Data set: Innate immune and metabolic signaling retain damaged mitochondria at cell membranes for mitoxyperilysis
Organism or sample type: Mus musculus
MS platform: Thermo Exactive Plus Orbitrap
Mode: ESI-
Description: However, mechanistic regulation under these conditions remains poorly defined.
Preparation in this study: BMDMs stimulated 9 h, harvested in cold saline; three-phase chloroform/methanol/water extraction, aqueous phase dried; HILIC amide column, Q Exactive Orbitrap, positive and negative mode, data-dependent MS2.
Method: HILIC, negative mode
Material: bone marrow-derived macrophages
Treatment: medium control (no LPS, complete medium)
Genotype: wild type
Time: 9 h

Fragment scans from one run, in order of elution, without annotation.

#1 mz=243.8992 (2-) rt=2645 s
{"mz": [61.9879, 151.9137, 197.9066, 243.8991],
 "rel": [100, 4, 35, 5]}

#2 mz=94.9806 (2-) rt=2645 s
{"mz": [76.9698, 94.9806],
 "rel": [100, 49]}

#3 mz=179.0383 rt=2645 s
{"mz": [59.0133, 59.6696, 62.4150, 67.4989, 75.5849, 78.1297, 98.2327, 128.7243, 135.0454, 155.4851],
 "rel": [67, 34, 36, 34, 39, 36, 36, 48, 100, 45]}

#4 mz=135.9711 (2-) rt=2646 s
{"mz": [59.1837, 63.6501, 80.8083, 80.9650, 82.6865, 89.9941, 119.4127, 123.1470, 135.9711, 153.6220],
 "rel": [1, 2, 1, 7, 1, 1, 1, 1, 100, 1]}

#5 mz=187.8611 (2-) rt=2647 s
{"mz": [61.9879, 141.8683, 159.8789, 187.8613],
 "rel": [15, 100, 29, 4]}

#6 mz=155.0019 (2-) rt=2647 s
{"mz": [59.0132, 89.1105, 95.0502, 97.1544, 108.1591, 111.0452, 113.0610, 136.6510, 139.8923, 167.4225],
 "rel": [82, 51, 54, 50, 48, 53, 100, 53, 52, 50]}

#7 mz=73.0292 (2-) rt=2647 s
{"mz": [51.2752, 53.9672, 54.1842, 54.5141, 60.3807, 61.9613, 68.9033, 73.0291, 77.5733, 78.9341],
 "rel": [1, 1, 1, 1, 1, 1, 1, 100, 1, 1]}

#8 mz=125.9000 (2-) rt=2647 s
{"mz": [91.6327, 93.1701, 122.6821, 125.8999],
 "rel": [1, 1, 1, 100]}

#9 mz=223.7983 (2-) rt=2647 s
{"mz": [123.9021, 125.8998, 126.0563, 223.7982],
 "rel": [100, 88, 12, 27]}

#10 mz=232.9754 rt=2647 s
{"mz": [59.0133, 108.0216, 141.0018, 188.9857, 214.9143],
 "rel": [100, 2, 6, 6, 20]}

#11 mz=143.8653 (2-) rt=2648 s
{"mz": [52.2283, 61.9878, 65.9981, 79.8986, 100.0770, 126.0561, 129.2549, 138.4866, 143.8652, 161.8758],
 "rel": [4, 7, 4, 4, 5, 21, 4, 5, 100, 34]}

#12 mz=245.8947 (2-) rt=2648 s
{"mz": [61.9878, 103.9568, 123.9022, 153.9091, 199.9021, 245.8947],
 "rel": [100, 3, 24, 6, 32, 3]}
